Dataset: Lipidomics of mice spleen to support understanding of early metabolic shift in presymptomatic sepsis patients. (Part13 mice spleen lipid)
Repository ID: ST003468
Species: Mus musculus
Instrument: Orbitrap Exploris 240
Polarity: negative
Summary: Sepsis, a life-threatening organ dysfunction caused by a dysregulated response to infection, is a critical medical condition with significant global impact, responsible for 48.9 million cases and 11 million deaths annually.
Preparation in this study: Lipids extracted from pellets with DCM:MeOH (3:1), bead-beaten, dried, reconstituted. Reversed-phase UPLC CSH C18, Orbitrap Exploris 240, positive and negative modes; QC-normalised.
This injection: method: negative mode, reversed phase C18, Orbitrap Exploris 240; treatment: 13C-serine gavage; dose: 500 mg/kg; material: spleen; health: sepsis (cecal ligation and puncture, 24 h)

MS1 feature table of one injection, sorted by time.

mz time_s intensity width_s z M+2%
530.270 399 1.7e5 5 - -
623.231 399 1.4e5 3 - -
576.864 399 1.4e5 4 - -
940.575 399 1.2e5 4 1 73
609.258 399 1.2e5 5 - -
252.927 399 1.1e5 5 - -
531.238 399 1.1e5 4 - -
575.357 399 1.1e5 5 - -
265.148 399 1.1e5 5 - -
597.304 399 1.0e5 5 - -
235.926 399 6.1e5 9 - -
421.226 399 5.5e5 5 1 -
590.333 399 4.2e5 6 - -
610.254 399 4.2e5 5 1 36
217.866 399 4.1e5 10 - -
599.228 399 3.3e5 5 - -
879.213 399 2.6e5 11 1 -
486.279 399 1.8e5 5 - -
954.123 399 1.7e5 7 1 51
514.276 399 1.6e5 5 - -
563.334 399 1.6e5 6 - -
420.841 399 1.5e5 7 1 -
485.273 399 1.3e5 5 - -
968.174 399 1.2e5 7 - -
598.229 399 9.7e4 4 - -
579.224 399 9.7e4 3 - -
531.350 400 2.9e5 5 1 -
931.678 400 1.9e5 5 - -
953.122 400 1.8e5 8 - -
887.670 400 1.4e5 5 1 -
544.350 400 1.2e5 5 - -
410.812 400 1.0e5 5 - -
877.126 401 1.6e5 7 1 71
239.903 401 1.6e5 13 - -
878.216 401 2.8e5 13 - -
491.359 401 2.1e5 10 1 -
231.918 401 2.0e5 33 - -
205.988 401 1.7e5 9 - -
365.883 401 1.5e5 11 - -
764.555 401 1.4e5 9 1 -
967.174 401 1.3e5 5 - -
885.548 402 2.1e5 7 1 -
737.536 403 3.3e5 9 1 -
1013.495 403 1.3e5 8 - -
815.553 403 8.4e5 8 1 15
799.525 403 1.8e5 7 - -
939.161 404 7.9e5 7 1 70
877.524 404 4.7e5 7 1 20
883.539 404 2.4e5 7 1 -
892.488 404 1.7e5 7 1 -
805.524 404 1.4e5 7 1 38
1007.480 404 1.0e5 7 1 42
945.510 405 2.6e5 7 1 20
231.932 405 2.5e5 11 - -
229.874 405 2.2e5 82 - -
818.066 405 1.3e5 15 - -
961.482 405 9.7e4 9 - -
962.079 405 3.6e5 6 - -
964.078 405 2.5e5 6 - -
271.921 405 1.4e5 22 - -
820.064 405 1.3e5 9 - -
727.107 406 4.6e5 6 - -
729.108 406 2.8e5 6 1 20
952.051 406 2.0e5 6 1 88
932.140 406 1.8e5 6 - -
799.137 406 1.2e5 14 1 64
728.108 407 3.6e5 6 - -
933.126 407 2.9e5 7 1 49
948.178 407 1.6e5 13 1 47
947.177 407 1.5e5 28 - -
827.563 407 1.0e5 7 - -
918.547 407 5.8e5 8 1 25
980.517 407 3.0e5 8 1 -
840.531 407 1.9e5 8 1 -
1048.505 407 1.7e5 9 1 26
738.507 408 4.6e5 7 1 -
239.949 409 7.8e5 3 - -
225.897 409 6.7e5 3 - -
1038.078 409 3.9e5 3 1 68
352.853 409 3.9e5 4 - -
205.988 409 2.9e5 3 - -
241.946 409 2.9e5 3 - -
963.079 409 2.7e5 6 - -
313.968 409 2.0e5 9 - -
968.102 409 1.9e5 11 1 39
966.104 409 1.7e5 14 1 -
965.078 409 1.6e5 5 - -
976.132 409 1.5e5 8 1 -
902.522 409 1.2e5 6 1 -
930.132 410 1.6e5 12 - -
908.519 410 1.0e5 7 - -
1116.492 410 9.7e4 8 1 -
956.150 411 1.8e5 10 1 87
986.533 411 1.4e5 9 1 25
805.104 411 2.5e5 17 - -
931.133 411 2.4e5 12 1 -
770.512 412 6.3e5 7 1 19
1007.147 412 5.5e5 11 1 86
929.131 412 1.9e5 11 - -
341.049 413 3.0e5 30 - -
1028.050 413 2.5e5 9 1 95
1011.127 413 2.1e5 8 1 28
880.485 413 1.2e5 7 1 -
818.516 414 2.0e5 7 1 15
1020.019 414 1.1e5 8 - -
305.936 414 9.7e4 18 - -
205.840 416 4.2e5 26 - -
263.889 416 1.7e5 31 - -
958.073 416 1.0e5 22 1 59
261.892 417 2.3e5 30 - -
209.834 417 1.5e5 26 - -
219.892 417 1.3e5 24 - -
297.869 417 1.0e5 24 - -
207.837 418 4.5e5 24 - -
810.528 418 2.6e5 8 1 28
303.939 418 1.4e5 26 - -
850.623 418 1.3e5 7 - -
221.889 418 1.1e5 24 - -
788.523 420 1.6e5 7 1 16
259.816 420 9.9e4 29 - -
219.845 420 8.5e5 32 - -
944.563 420 1.3e5 9 - -
979.450 420 1.2e5 9 1 -
255.822 421 2.5e5 30 - -
877.124 421 1.2e5 11 1 -
968.173 421 9.9e4 7 1 48
856.510 422 4.4e5 8 1 23
918.481 422 3.2e5 8 1 22
492.109 422 2.0e5 26 1 -
1048.439 422 1.0e5 7 1 -
257.819 422 2.5e5 26 - -
986.468 422 2.0e5 7 1 36
924.498 422 1.4e5 8 1 23
734.497 423 1.8e5 9 1 -
221.842 424 5.6e5 32 - -
773.579 424 1.3e5 9 1 -
836.581 424 2.5e5 8 1 18
902.591 425 3.2e5 9 1 17
223.840 425 1.2e5 33 - -
888.059 429 3.9e5 5 1 78
886.060 429 2.7e5 5 1 -
906.502 429 2.1e5 8 1 17
974.488 429 1.3e5 7 1 -
912.518 429 1.2e5 7 1 -
894.091 429 1.0e5 7 1 -
844.531 430 4.1e5 8 1 13
766.515 430 1.9e5 7 1 33
920.170 430 1.5e5 6 1 78
919.146 430 1.2e5 7 - -
720.222 430 2.4e5 7 1 58
701.297 430 2.1e5 7 - -
956.101 430 1.9e5 6 1 87
946.071 430 1.8e5 5 1 -
710.193 430 1.3e5 6 1 78
730.251 430 1.2e5 8 - -
904.124 430 1.2e5 7 1 -
931.200 430 1.1e5 4 1 28
916.146 431 4.8e5 7 1 57
859.198 431 2.4e5 6 1 76
948.069 431 2.1e5 7 1 47
937.176 431 1.5e5 6 1 54
931.147 431 1.2e5 7 1 94
815.232 432 1.2e5 7 - -
494.106 433 2.3e5 5 1 34
943.507 433 1.7e5 7 1 61
863.161 433 1.5e5 8 1 70
736.492 433 1.1e5 8 1 -
893.155 434 4.2e5 11 - -
817.158 434 3.9e5 8 1 69
1021.523 434 3.1e5 7 1 27
585.328 434 2.3e5 13 1 24
727.108 434 1.8e5 9 1 65
804.107 434 1.3e5 6 - -
1167.447 434 1.1e5 7 1 -
1015.507 434 6.7e5 7 1 27
894.155 434 4.1e5 10 1 50
1083.494 434 3.4e5 7 1 -
1001.519 434 2.2e5 7 1 26
983.517 434 1.7e5 7 1 -
1030.466 434 1.6e5 10 1 -
803.104 434 1.5e5 8 - -
985.471 434 1.4e5 8 - -
1151.479 434 1.4e5 5 1 55
1005.495 434 1.4e5 7 1 -
861.552 434 1.3e5 10 1 -
970.521 434 1.3e5 7 1 -
1099.460 434 1.1e5 8 1 -
984.466 434 1.1e5 9 - -
231.932 435 1.9e5 13 - -
999.529 435 1.1e5 6 1 -
969.510 436 1.3e5 9 - -
805.104 436 1.0e5 9 - -
491.359 436 2.7e5 14 - -
297.047 436 1.4e5 10 1 -
892.464 438 2.8e5 8 1 15
522.195 438 1.1e5 12 - -
371.066 438 1.0e5 9 - -
1024.504 438 5.3e5 10 1 -
879.527 438 1.6e5 10 1 -
960.453 438 1.4e5 10 1 -
1085.476 438 1.3e5 10 - -
492.361 438 1.0e5 13 - -
1029.231 438 9.9e4 5 1 -
830.494 439 4.7e5 8 1 -
803.196 439 3.7e5 8 1 60
760.513 439 3.3e5 13 - -
843.549 439 2.6e5 10 - -
877.215 439 1.8e5 12 - -
879.214 439 1.2e5 12 1 -
979.511 439 1.2e5 3 - -
1040.478 439 1.1e5 10 1 -
978.507 439 1.1e5 10 - -
816.531 439 6.5e5 8 1 44
884.518 439 2.5e5 9 - -
910.521 439 2.3e5 9 - -
1086.474 439 1.9e5 11 1 -
940.539 439 1.7e5 10 1 -
1154.464 439 1.5e5 10 1 -
946.493 439 1.4e5 10 1 -
1031.536 439 1.4e5 8 1 -
1017.484 439 1.4e5 7 1 -
1014.481 439 1.2e5 11 - -
889.250 439 1.0e5 5 - -
962.534 440 3.9e5 10 1 -
898.482 440 1.3e5 9 1 -
1030.523 440 1.1e5 10 - -
962.470 440 1.1e5 9 - -
878.523 441 3.1e5 10 - -
494.245 441 1.9e5 47 - -
1092.493 441 1.8e5 10 - -
761.515 441 1.6e5 14 - -
878.216 441 1.5e5 14 - -
911.571 441 3.9e5 8 1 22
512.166 441 1.8e5 81 - -
493.242 443 5.6e5 50 - -
346.018 443 2.5e5 51 - -
299.002 444 4.0e5 74 - -
720.497 444 2.6e5 9 1 -
228.960 444 1.3e5 37 - -
252.997 445 1.6e5 14 - -
256.955 445 8.2e5 81 - -
207.837 445 3.0e5 12 - -
879.594 445 1.5e5 9 1 -
219.845 446 7.6e5 10 - -
255.822 446 1.8e5 9 - -
504.134 446 1.7e5 17 1 -
221.842 447 5.3e5 11 - -
205.840 447 3.0e5 10 - -
263.889 447 1.6e5 10 - -
209.834 447 1.3e5 10 - -
257.819 447 1.6e5 12 - -
308.908 447 1.3e5 12 - -
494.106 448 2.2e5 7 - -
492.109 449 2.6e5 10 - -
970.084 449 1.4e5 9 1 -
914.027 449 1.4e5 5 - -
372.901 449 1.4e5 10 - -
960.054 449 1.1e5 6 - -
924.076 449 7.6e5 8 1 52
922.076 449 7.5e5 7 - -
892.172 449 3.7e5 7 - -
983.088 449 1.5e5 5 - -
965.079 449 1.3e5 9 - -
955.051 449 1.3e5 7 - -
274.960 449 9.8e4 10 - -
861.550 450 8.4e5 7 1 23
982.533 450 3.4e5 10 1 21
921.565 450 3.0e5 10 1 -
988.548 450 1.4e5 13 1 -
815.504 450 1.1e5 7 - -
882.151 450 1.1e5 6 - -
923.078 451 7.9e5 7 - -
963.080 451 3.2e5 8 - -
203.074 451 2.1e5 14 - -
982.086 451 1.4e5 8 - -
904.538 451 1.3e5 7 - -
1048.437 451 1.2e5 9 - -
848.483 451 1.1e5 5 - -
811.127 451 1.0e5 5 1 -
1024.437 451 9.8e4 9 - -
203.087 451 5.1e5 14 - -
859.185 451 4.5e5 7 1 72
832.510 451 4.3e5 10 - -
648.481 451 3.6e5 7 1 -
855.132 451 2.5e5 7 - -
655.087 451 2.2e5 4 - -
919.484 451 2.2e5 9 - -
842.547 451 2.1e5 10 - -
570.466 451 2.0e5 6 1 -
962.469 451 2.0e5 7 - -
786.528 451 1.8e5 8 - -
986.469 451 1.8e5 8 1 -
1050.520 451 1.8e5 8 1 -
772.528 451 1.5e5 7 - -
930.111 451 1.5e5 7 - -
206.979 451 1.1e5 4 - -
674.097 451 9.7e4 8 - -
671.100 452 2.9e5 7 1 40
924.497 452 2.5e5 7 - -
952.050 452 2.3e5 8 1 97
880.152 452 2.2e5 5 1 -
761.552 452 1.9e5 3 - -
597.485 452 1.6e5 7 - -
936.537 452 1.5e5 8 - -
735.538 452 1.5e5 7 - -
900.498 452 1.4e5 10 1 97
1054.455 452 1.2e5 8 - -
736.534 452 1.2e5 6 - -
891.161 452 1.1e5 4 - -
920.204 452 1.1e5 5 - -
811.482 452 1.0e5 7 - -
227.493 452 1.0e5 13 - -
580.495 453 5.8e5 7 1 14
893.158 453 5.5e5 8 - -
920.562 453 5.3e5 10 - -
894.160 453 5.1e5 9 1 -
856.510 453 5.0e5 9 1 -
962.081 453 4.5e5 6 - -
931.152 453 4.2e5 7 1 -
894.481 453 3.7e5 9 1 -
953.122 453 3.0e5 7 1 93
964.078 453 2.6e5 8 - -
744.051 453 2.6e5 6 1 -
926.501 453 1.3e5 7 - -
938.105 453 1.3e5 7 - -
846.481 453 1.2e5 9 - -
956.452 453 1.0e5 5 - -
918.481 453 3.6e5 9 - -
653.088 453 2.9e5 7 1 -
853.134 453 2.7e5 8 1 -
856.133 453 1.7e5 6 1 -
201.071 453 1.3e5 13 - -
814.541 454 2.8e5 10 - -
685.151 454 2.5e5 9 - -
1007.147 454 1.1e5 11 - -
950.495 454 1.1e5 10 - -
734.534 455 2.7e5 7 - -
833.513 455 2.1e5 7 - -
993.487 455 2.1e5 13 - -
806.572 455 1.6e5 11 - -
956.121 455 1.6e5 9 - -
877.214 455 1.0e5 9 - -
206.966 455 9.9e4 7 - -
967.173 455 1.1e5 8 - -
793.534 456 3.2e5 10 - -
819.550 456 2.7e5 11 - -
686.152 456 1.8e5 8 - -
687.149 456 1.4e5 7 1 -
860.518 457 2.4e5 10 - -
886.520 457 2.1e5 9 - -
878.123 457 1.2e5 6 - -
297.047 457 1.0e5 4 - -
1136.481 457 1.0e5 11 - -
834.566 457 2.8e5 8 1 -
1130.463 457 1.6e5 10 - -
858.522 457 1.4e5 15 - -
916.539 457 1.4e5 12 1 -
642.107 457 1.1e5 7 - -
593.122 458 7.1e5 8 1 -
792.531 458 6.1e5 10 - -
757.191 458 5.2e5 7 1 50
938.533 458 4.8e5 10 1 17
505.051 458 4.0e5 7 1 37
854.522 458 3.1e5 10 1 -
445.084 458 2.9e5 7 1 32
1062.476 458 2.0e5 12 1 -
820.553 458 1.7e5 9 - -
828.195 458 1.6e5 5 - -
1016.478 458 1.5e5 10 1 -
850.084 458 1.2e5 7 1 -
373.045 458 1.2e5 5 - -
920.492 458 1.1e5 12 - -
829.193 458 6.1e5 7 1 50
797.164 458 5.8e5 9 1 16
1000.505 458 5.6e5 10 1 20
794.530 458 2.8e5 11 1 -
1068.493 458 2.3e5 10 - -
922.495 458 2.0e5 9 1 -
1006.522 458 1.7e5 9 1 -
916.165 458 1.7e5 7 - -
887.529 458 1.7e5 8 - -
641.106 459 2.0e5 7 - -
837.547 460 7.7e5 9 1 16
952.096 460 4.0e5 7 1 64
900.120 460 3.0e5 8 1 -
847.086 460 2.1e5 6 1 86
954.508 460 1.6e5 9 - -
990.479 460 1.4e5 10 - -
882.055 460 5.8e5 6 1 -
890.089 460 2.1e5 7 1 -
942.067 460 1.7e5 7 1 102
917.166 460 1.4e5 5 1 -
1061.475 460 1.3e5 10 - -
861.521 460 1.0e5 5 - -
607.328 461 1.4e5 28 - -
884.053 462 7.2e5 7 1 44
688.492 462 2.2e5 9 1 -
217.866 462 2.7e5 18 - -
229.921 462 2.3e5 17 - -
887.051 462 2.0e5 5 - -
